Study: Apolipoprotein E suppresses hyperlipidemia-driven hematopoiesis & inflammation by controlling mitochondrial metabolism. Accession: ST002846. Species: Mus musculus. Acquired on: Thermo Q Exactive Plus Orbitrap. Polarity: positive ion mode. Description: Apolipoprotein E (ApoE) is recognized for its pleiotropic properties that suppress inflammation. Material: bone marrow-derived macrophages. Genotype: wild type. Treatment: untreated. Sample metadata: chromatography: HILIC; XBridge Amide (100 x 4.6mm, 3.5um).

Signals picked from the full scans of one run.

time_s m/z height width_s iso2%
347 724.9529 1.0e5 12 -
347 730.7054 9.8e4 17 -
347 697.4378 9.8e4 8 -
347 713.9473 8.8e4 12 -
347 725.0801 8.4e4 10 -
347 758.2227 7.8e4 17 -
349 670.9787 2.6e5 10 -
349 700.4356 2.5e5 19 -
349 675.7576 2.1e5 9 -
349 649.6098 2.1e5 7 -
349 656.4140 1.9e5 14 -
349 715.0029 1.9e5 7 -
349 641.5165 1.8e5 8 -
349 700.2170 1.8e5 9 -
349 680.6499 1.8e5 10 -
349 646.4076 1.8e5 8 -
349 649.9099 1.7e5 9 -
349 685.8760 1.6e5 10 -
349 645.5078 1.6e5 12 -
349 670.7558 1.5e5 8 -
349 695.2125 1.4e5 9 -
349 666.4195 1.3e5 14 -
349 632.1998 1.3e5 15 -
349 719.8946 1.2e5 17 -
349 665.8638 1.2e5 10 -
349 700.6615 1.1e5 10 -
349 695.7692 9.9e4 7 -
349 708.3148 9.2e4 12 -
349 715.3370 9.0e4 9 -
349 757.9730 8.5e4 9 -
349 774.6050 8.3e4 9 -
349 664.4199 7.8e4 10 -
349 774.7310 7.5e4 7 -
349 796.8710 6.6e4 17 -
349 813.5023 6.1e4 10 -
350 654.1120 3.3e5 7 -
350 654.0117 3.2e5 9 -
350 662.9177 3.2e5 7 -
350 685.5410 3.0e5 9 -
350 658.5146 3.0e5 10 -
350 690.5437 2.9e5 10 -
350 680.4277 2.9e5 10 -
350 661.0838 2.8e5 10 -
350 654.2127 2.6e5 9 -
350 667.3211 2.5e5 14 -
350 658.6145 2.4e5 12 -
350 667.4206 2.4e5 10 -
350 685.6531 2.4e5 12 -
350 645.3080 2.4e5 12 -
350 695.4363 2.4e5 9 -
350 663.0171 2.4e5 12 -
350 734.5696 2.3e5 7 -
350 670.8664 2.3e5 15 -
350 658.4136 2.2e5 9 -
350 636.5007 2.2e5 7 -
350 667.2207 2.1e5 7 -
350 671.7219 2.1e5 9 -
350 672.0225 2.1e5 7 -
350 689.4320 2.1e5 9 -
350 645.4079 2.1e5 12 -
350 640.9044 2.1e5 9 -
350 705.2205 2.0e5 12 -
350 653.9125 2.0e5 7 -
350 645.1056 1.9e5 7 -
350 680.5323 1.9e5 12 -
350 685.1310 1.9e5 12 -
350 671.9236 1.9e5 9 -
350 700.3290 1.9e5 9 -
350 640.8047 1.9e5 10 -
350 649.8095 1.9e5 9 -
350 739.4605 1.9e5 5 -
350 710.1111 1.9e5 14 -
350 705.1083 1.8e5 14 -
350 695.3238 1.8e5 10 -
350 636.4009 1.8e5 7 -
350 656.3029 1.8e5 12 -
350 665.9749 1.8e5 9 -
350 654.3137 1.8e5 9 -
350 645.2060 1.8e5 9 -
350 662.8169 1.7e5 9 -
350 663.1178 1.7e5 9 -
350 684.9298 1.7e5 9 -
350 658.3160 1.6e5 7 -
350 715.1140 1.6e5 10 -
350 690.4338 1.6e5 12 -
350 641.0052 1.5e5 10 -
350 689.2319 1.5e5 7 -
350 675.9231 1.5e5 9 -
350 729.6779 1.4e5 10 -
350 640.7047 1.4e5 7 -
350 702.5390 1.4e5 12 -
350 680.7265 1.4e5 7 -
350 690.3213 1.4e5 7 -
350 627.6961 1.3e5 7 -
350 715.2255 1.2e5 10 -
350 710.0020 1.2e5 7 -
350 729.5683 1.2e5 7 -
350 676.0244 1.2e5 10 -
350 693.7366 1.1e5 9 -
350 709.8865 1.1e5 8 -
